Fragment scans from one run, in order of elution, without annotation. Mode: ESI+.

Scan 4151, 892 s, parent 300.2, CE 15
high (> 33 %): 186.9 / 202.1 / 93.2 / 185.1 / 53.0 / 238.1 / 201.0 / 297.2 / 51.8 / 132.7 / 59.6 / 130.2 / 185.0 / 238.1 / 229.4 / 62.0 / 95.4 / 97.5 / 142.9 / 141.0 / 267.4 / 212.0 / 105.3 / 271.3 / 90.5 / 226.0 / 235.3 / 84.1.

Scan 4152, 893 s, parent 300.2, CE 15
high (> 33 %): 279.4 / 161.1 / 125.6 / 113.1 / 156.1 / 140.9 / 264.7 / 143.1 / 199.2 / 238.1 / 158.1 / 163.0 / 165.0 / 123.0 / 101.1 / 286.9 / 276.3 / 263.2. mid (8–33 %): 286.3 / 123.0 / 267.3 / 283.2 / 258.7 / 72.1 / 138.1 / 101.1 / 143.0 / 78.8.

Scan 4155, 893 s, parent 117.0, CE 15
high (> 33 %): 98.6 / 56.1 / 91.6 / 57.0 / 79.0 / 99.0 / 51.8 / 78.9 / 92.5 / 66.9 / 97.0. mid (8–33 %): 97.6 / 102.1 / 72.4 / 64.4 / 72.4 / 69.4.

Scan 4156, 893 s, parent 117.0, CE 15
high (> 33 %): 68.8 / 52.7.

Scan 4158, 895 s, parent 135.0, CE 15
high (> 33 %): 74.0 / 135.0 / 102.2 / 122.2 / 97.5. mid (8–33 %): 75.3 / 83.2 / 98.7 / 105.0 / 84.0.

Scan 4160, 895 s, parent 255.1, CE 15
high (> 33 %): 202.1 / 238.1 / 140.9. mid (8–33 %): 138.9 / 142.1 / 143.2 / 113.1 / 149.1 / 212.1 / 157.0 / 100.1 / 182.0 / 195.0 / 183.5 / 141.0 / 138.9 / 147.1 / 206.1 / 240.1 / 125.0 / 158.1 / 118.8 / 255.1. low (≤ 8 %): 240.1 / 219.1 / 255.2 / 63.0 / 106.1.

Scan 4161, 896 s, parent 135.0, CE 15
high (> 33 %): 79.0 / 135.0.

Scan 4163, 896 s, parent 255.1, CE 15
high (> 33 %): 138.9 / 79.0 / 81.0 / 157.0 / 120.9 / 255.1 / 161.1 / 202.1 / 158.0. mid (8–33 %): 159.0 / 202.1 / 201.0 / 122.0 / 101.3 / 134.9 / 202.1 / 239.1 / 113.1 / 176.1 / 138.9 / 122.0 / 237.1 / 134.0 / 141.4 / 160.0 / 153.1 / 163.0 / 179.0.

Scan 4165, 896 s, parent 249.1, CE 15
high (> 33 %): 189.2 / 113.4 / 181.8 / 153.4 / 178.5 / 157.5. mid (8–33 %): 185.0 / 216.2 / 81.7 / 190.5 / 159.3 / 168.0 / 212.8 / 228.3 / 59.1 / 137.1 / 193.4 / 128.8 / 56.7 / 209.3 / 70.3 / 52.9 / 60.5 / 135.0 / 249.1 / 202.1 / 238.8 / 199.1.

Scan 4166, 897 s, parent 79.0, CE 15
high (> 33 %): 63.7.

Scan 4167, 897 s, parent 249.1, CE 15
high (> 33 %): 152.9 / 68.6 / 141.0. mid (8–33 %): 234.7 / 213.1 / 115.4 / 240.2 / 97.1 / 226.7 / 249.1.

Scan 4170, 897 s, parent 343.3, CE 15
high (> 33 %): 215.8 / 169.2 / 343.2 / 220.7 / 151.1 / 61.4 / 328.2 / 122.3 / 56.4 / 210.6 / 265.9 / 327.0 / 221.1 / 338.3 / 63.5 / 328.7 / 280.1 / 150.1 / 285.3 / 150.4 / 182.2 / 199.2 / 160.0 / 254.2. mid (8–33 %): 283.1 / 141.1 / 138.0 / 206.9.

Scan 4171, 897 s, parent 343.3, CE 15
high (> 33 %): 229.2 / 314.5 / 137.1 / 224.9 / 343.2 / 136.1 / 318.5 / 328.2 / 127.1 / 126.1 / 200.9 / 306.2 / 97.1 / 165.1 / 329.2 / 304.7 / 202.1 / 138.1 / 85.1 / 97.8 / 99.1 / 277.9 / 154.1 / 202.1 / 112.5 / 135.1 / 182.2 / 113.1.

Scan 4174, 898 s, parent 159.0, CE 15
high (> 33 %): 137.5 / 157.2 / 79.0 / 82.2 / 81.5 / 135.1 / 141.0 / 117.0 / 85.3 / 87.0 / 147.9 / 64.1 / 65.4 / 79.9 / 101.0 / 87.1 / 88.0 / 102.3 / 76.7 / 115.0 / 94.5 / 63.0 / 89.0 / 133.1 / 89.0. mid (8–33 %): 64.3 / 129.0 / 104.6.

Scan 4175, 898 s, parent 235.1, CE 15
high (> 33 %): 138.9 / 79.0 / 203.1 / 157.0 / 144.9 / 179.0. mid (8–33 %): 235.1 / 166.9 / 174.0 / 139.2 / 171.6 / 172.4 / 80.0 / 195.0 / 160.0 / 222.1 / 207.7 / 175.0 / 123.0 / 157.0 / 142.2 / 195.0 / 219.0 / 121.9 / 156.1 / 185.9.

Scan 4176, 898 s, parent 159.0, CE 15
high (> 33 %): 131.0 / 159.0 / 111.0 / 87.0 / 117.0 / 149.0. mid (8–33 %): 85.1 / 105.0 / 130.0 / 107.8 / 129.0 / 114.0 / 119.0 / 133.1 / 159.0 / 77.0 / 117.1.

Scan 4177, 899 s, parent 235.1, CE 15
high (> 33 %): 138.9. mid (8–33 %): 179.0 / 87.1 / 139.9 / 183.0 / 140.9 / 235.1 / 165.0 / 139.0 / 166.9 / 84.8 / 127.1 / 199.2 / 91.0 / 159.0 / 170.1 / 201.0 / 235.0 / 157.0 / 217.0 / 202.1 / 151.1 / 196.9 / 217.0. low (≤ 8 %): 118.0.

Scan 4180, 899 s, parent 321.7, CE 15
high (> 33 %): 307.2 / 113.1 / 240.9 / 76.7 / 276.8 / 134.6 / 51.4 / 196.1 / 97.1 / 179.1 / 289.1 / 140.0. mid (8–33 %): 154.6 / 119.0 / 286.3 / 104.5 / 207.3 / 281.1 / 82.1 / 64.4 / 193.8 / 293.5 / 143.7 / 184.1 / 263.1 / 113.1 / 68.8 / 240.5.

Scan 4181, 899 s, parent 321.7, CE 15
high (> 33 %): 97.1 / 278.1 / 307.2 / 173.2 / 238.1 / 240.1 / 111.1 / 322.1 / 112.1. mid (8–33 %): 132.1 / 227.2 / 305.1 / 240.4 / 135.0 / 70.1 / 226.9 / 239.0 / 153.8 / 291.2 / 304.4 / 87.1 / 148.8 / 127.1 / 257.6 / 84.1 / 126.1 / 173.9 / 187.1.

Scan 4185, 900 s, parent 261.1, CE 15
high (> 33 %): 71.0 / 130.6 / 86.5 / 208.0 / 219.0 / 256.3 / 53.3 / 127.2 / 190.1 / 58.7 / 79.0. mid (8–33 %): 138.9 / 52.8 / 58.6 / 79.4 / 94.2 / 123.0 / 144.4 / 154.5 / 226.7 / 73.0 / 61.0 / 173.0 / 244.0 / 148.0 / 166.0 / 253.5 / 185.4.

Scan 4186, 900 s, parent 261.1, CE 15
high (> 33 %): 130.6 / 219.0 / 254.6 / 209.9 / 214.6 / 203.0 / 79.0 / 161.9 / 131.3 / 109.4 / 149.0. mid (8–33 %): 123.0 / 152.1 / 124.0 / 127.0 / 177.0 / 221.1 / 92.9 / 104.1 / 123.9 / 250.9 / 130.1 / 171.2 / 195.1 / 70.4 / 113.3 / 201.0 / 227.1.

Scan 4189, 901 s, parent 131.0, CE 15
high (> 33 %): 55.7 / 63.1 / 88.0 / 121.2 / 75.0 / 66.9 / 93.5 / 95.5 / 70.6. mid (8–33 %): 60.4 / 67.2 / 114.8 / 84.4 / 129.4 / 130.6 / 66.9 / 116.3 / 106.8.

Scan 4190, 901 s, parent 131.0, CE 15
high (> 33 %): 125.2 / 52.7 / 83.4 / 116.4 / 79.0 / 117.5.

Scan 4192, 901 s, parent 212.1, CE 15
high (> 33 %): 191.1 / 210.1 / 62.3 / 204.4 / 140.3 / 77.2 / 201.0 / 121.2 / 147.0 / 169.1 / 200.7 / 169.0 / 135.0 / 167.4 / 177.1 / 52.7 / 62.2 / 79.0 / 149.3 / 50.4 / 75.9. mid (8–33 %): 102.7 / 161.0 / 183.5 / 121.8 / 134.0 / 89.2 / 172.0.

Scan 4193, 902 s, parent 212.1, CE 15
high (> 33 %): 79.0 / 62.2 / 159.0 / 84.6 / 124.1 / 201.8 / 109.1 / 176.2 / 196.1. mid (8–33 %): 194.1 / 196.2 / 202.1 / 101.0 / 147.0 / 127.0 / 157.0 / 139.0 / 138.9.

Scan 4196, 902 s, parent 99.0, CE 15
high (> 33 %): 62.6 / 94.0 / 52.3 / 82.4 / 72.9 / 72.3 / 57.6 / 76.9 / 71.2 / 69.5 / 74.9 / 86.0 / 74.3 / 69.9.

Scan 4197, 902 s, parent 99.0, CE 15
high (> 33 %): 87.6.

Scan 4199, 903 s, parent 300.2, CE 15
high (> 33 %): 95.6 / 280.5 / 113.1 / 219.0 / 68.3 / 260.7 / 115.3 / 264.1 / 110.5 / 238.1 / 170.1 / 93.2 / 266.6 / 285.3 / 257.6 / 251.8 / 163.3. mid (8–33 %): 239.1 / 258.9 / 119.9 / 239.4 / 66.6 / 113.6 / 240.2 / 122.6 / 209.8 / 194.9 / 204.3.

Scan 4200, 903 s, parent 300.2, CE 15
high (> 33 %): 240.2 / 178.0 / 240.2 / 54.9 / 100.1 / 202.1 / 273.1 / 113.1 / 203.1 / 273.7 / 60.0 / 134.6 / 174.2. mid (8–33 %): 126.0 / 244.0 / 289.1 / 175.6 / 208.0 / 129.9 / 160.0 / 123.0 / 230.2 / 284.4 / 95.1 / 94.1 / 159.4 / 200.0 / 234.5.

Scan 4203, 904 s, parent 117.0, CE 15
high (> 33 %): 74.4 / 59.2 / 51.3 / 58.8 / 93.4 / 79.5 / 64.4 / 55.9 / 69.4 / 103.1 / 75.8 / 114.7.

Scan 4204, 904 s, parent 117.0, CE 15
high (> 33 %): 90.8 / 74.1 / 86.8 / 104.9.

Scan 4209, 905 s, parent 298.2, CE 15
high (> 33 %): 262.0 / 238.1 / 144.1 / 196.7 / 91.2 / 163.1 / 270.5 / 122.6 / 282.1 / 214.2 / 262.1 / 283.2 / 113.1 / 93.8 / 296.3 / 87.1. mid (8–33 %): 196.6 / 218.6 / 69.4 / 149.5 / 176.1 / 235.1 / 79.5 / 103.4 / 170.1 / 186.1 / 100.6 / 244.1.

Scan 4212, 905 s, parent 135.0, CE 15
high (> 33 %): 96.6 / 83.4 / 72.2. mid (8–33 %): 64.5 / 94.9 / 105.0 / 126.7 / 90.1 / 135.0 / 76.1 / 68.2 / 79.5 / 111.1 / 123.1 / 64.5 / 132.4 / 54.4 / 114.1 / 96.9 / 97.4 / 79.0 / 83.3 / 130.9 / 118.2 / 129.3 / 99.8.

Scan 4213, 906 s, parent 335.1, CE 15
high (> 33 %): 138.9. mid (8–33 %): 219.0 / 191.0 / 261.1 / 165.0 / 123.0 / 203.0 / 221.0 / 157.0 / 81.1 / 179.1 / 157.0 / 104.9 / 163.0 / 195.0 / 79.0 / 221.0 / 195.0 / 141.0 / 115.0 / 147.0. low (≤ 8 %): 220.0 / 239.0 / 297.5 / 164.0 / 107.0 / 317.1 / 171.1.

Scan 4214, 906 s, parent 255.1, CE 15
high (> 33 %): 202.1 / 138.9 / 238.1 / 130.1 / 255.1 / 79.0 / 159.0 / 159.0. mid (8–33 %): 175.2 / 100.1 / 157.0 / 113.1 / 82.1 / 134.9 / 100.1 / 201.1 / 136.7 / 140.9 / 136.0 / 137.0 / 81.0 / 119.0 / 145.8 / 157.1 / 179.4 / 179.0 / 131.0 / 160.0.

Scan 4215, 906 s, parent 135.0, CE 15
high (> 33 %): 79.0 / 135.0 / 79.2.

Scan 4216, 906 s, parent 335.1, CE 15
high (> 33 %): 138.9 / 261.1 / 157.0 / 123.0. mid (8–33 %): 219.0 / 163.0 / 159.0 / 79.1 / 191.0 / 218.0 / 262.1 / 167.9 / 127.1 / 220.0 / 159.0 / 201.0 / 206.0 / 165.0 / 129.0 / 141.0 / 175.0 / 166.0 / 191.0 / 335.3 / 221.0 / 79.0 / 137.0. low (≤ 8 %): 221.6.

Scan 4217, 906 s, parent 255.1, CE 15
high (> 33 %): 238.1 / 138.9 / 202.1 / 173.2. mid (8–33 %): 214.5 / 113.1 / 94.1 / 130.1 / 205.1 / 79.0 / 164.6 / 176.1 / 157.0 / 207.8 / 238.1 / 118.1 / 161.0 / 201.3 / 70.1 / 204.1 / 179.0 / 101.1 / 73.1 / 100.9 / 148.7 / 163.4 / 172.1 / 216.2.

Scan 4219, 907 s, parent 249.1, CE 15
high (> 33 %): 91.3 / 212.9 / 113.1 / 155.5 / 86.4 / 117.7 / 128.9 / 241.9 / 171.9 / 83.7 / 241.4 / 229.9 / 139.1 / 166.0 / 75.3 / 142.0 / 184.3 / 52.3 / 118.5 / 136.3 / 159.4. mid (8–33 %): 180.5 / 190.7 / 199.6 / 204.8 / 105.9 / 141.0 / 113.0.

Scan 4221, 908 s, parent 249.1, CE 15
high (> 33 %): 223.2 / 141.0 / 113.1 / 249.1.

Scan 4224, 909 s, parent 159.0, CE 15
high (> 33 %): 113.0 / 117.0 / 63.0 / 138.6 / 64.9 / 87.2 / 85.0 / 118.3. mid (8–33 %): 144.9 / 141.0 / 159.0 / 135.0 / 132.2 / 132.0 / 117.1 / 93.6 / 99.0 / 79.0 / 101.0 / 93.6 / 159.0 / 76.9 / 67.6 / 62.0 / 72.5 / 81.1 / 90.6 / 108.8.

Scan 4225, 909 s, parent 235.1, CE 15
high (> 33 %): 138.9 / 235.1. mid (8–33 %): 120.9 / 144.2 / 212.3 / 195.0 / 192.0 / 188.8 / 142.0 / 184.1 / 113.9 / 174.0 / 201.0 / 111.1 / 140.1 / 113.1. low (≤ 8 %): 130.1 / 139.9 / 164.2 / 141.0 / 68.1 / 183.0 / 218.2 / 157.7 / 160.0 / 123.0 / 213.7 / 79.0.

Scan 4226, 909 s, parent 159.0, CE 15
high (> 33 %): 73.0 / 131.0 / 98.0 / 71.0 / 117.0 / 159.2. mid (8–33 %): 87.0 / 63.0 / 159.0 / 141.0 / 85.0 / 97.0 / 103.0 / 133.0 / 101.0 / 123.0.

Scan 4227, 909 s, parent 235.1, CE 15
high (> 33 %): 235.1 / 138.9. mid (8–33 %): 113.9 / 137.2 / 139.2 / 193.9 / 165.0 / 219.1 / 141.0 / 157.0 / 166.9 / 88.9 / 224.0 / 159.9 / 191.0 / 120.9 / 141.0 / 70.1 / 158.0 / 194.9 / 221.2 / 113.1 / 217.0 / 202.2 / 160.0 / 182.2 / 195.0 / 77.0.

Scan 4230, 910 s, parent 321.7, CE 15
high (> 33 %): 299.9 / 238.1 / 124.4 / 67.6 / 109.6 / 99.1 / 55.1 / 113.1 / 118.1 / 99.0 / 130.1 / 306.1 / 111.1 / 239.1 / 50.9 / 191.6 / 317.1 / 210.1 / 219.0. mid (8–33 %): 84.1 / 186.3 / 309.2 / 84.1 / 86.1 / 194.0 / 304.4 / 140.3 / 175.3.

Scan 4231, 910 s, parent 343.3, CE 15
high (> 33 %): 97.1 / 150.1 / 113.1 / 156.1 / 236.8 / 114.1 / 325.6 / 151.1 / 198.2 / 204.1 / 84.1 / 263.1 / 134.1 / 182.0 / 242.2 / 288.7 / 226.3 / 193.2 / 252.2 / 126.1 / 159.4 / 217.6. mid (8–33 %): 160.1 / 136.1 / 152.1 / 164.1 / 328.2 / 292.2.

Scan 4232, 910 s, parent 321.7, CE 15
high (> 33 %): 188.1 / 144.1 / 202.1 / 97.1 / 278.1 / 271.9 / 85.1 / 176.1 / 304.9 / 112.1 / 113.1 / 304.1 / 130.1 / 158.1 / 319.7 / 277.1 / 106.1 / 143.1 / 259.2 / 258.1 / 263.7. mid (8–33 %): 241.0 / 307.2 / 238.1 / 282.1 / 114.1 / 281.1 / 304.1.

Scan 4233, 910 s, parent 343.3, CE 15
high (> 33 %): 113.1 / 285.7 / 286.1 / 264.2 / 257.1 / 252.2 / 109.1 / 238.1 / 147.6 / 343.2 / 151.1 / 178.0 / 122.1 / 187.1 / 240.2 / 337.3 / 218.6 / 76.9 / 130.1 / 191.9 / 113.1 / 232.5 / 135.0 / 143.1 / 225.2 / 331.7 / 216.2. mid (8–33 %): 125.1.

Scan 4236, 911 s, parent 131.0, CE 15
high (> 33 %): 51.8 / 78.2 / 131.0 / 105.0 / 113.9 / 110.3. mid (8–33 %): 62.4 / 96.4 / 70.4 / 131.4 / 72.1 / 74.9 / 115.3 / 68.5 / 113.0.

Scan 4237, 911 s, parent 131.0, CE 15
high (> 33 %): 85.0. mid (8–33 %): 84.8 / 114.9 / 58.7.

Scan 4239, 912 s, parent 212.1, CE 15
high (> 33 %): 79.0 / 175.2 / 208.0 / 144.5 / 138.3 / 79.1 / 151.0 / 157.6 / 102.5 / 147.7 / 110.5 / 91.8 / 100.1 / 170.4 / 171.3 / 146.3 / 166.7 / 131.0. mid (8–33 %): 139.0 / 103.0 / 121.6 / 181.2 / 63.0 / 65.1 / 157.0 / 166.2 / 84.1 / 87.2.

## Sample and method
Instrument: Waters SYNAPT G2-S
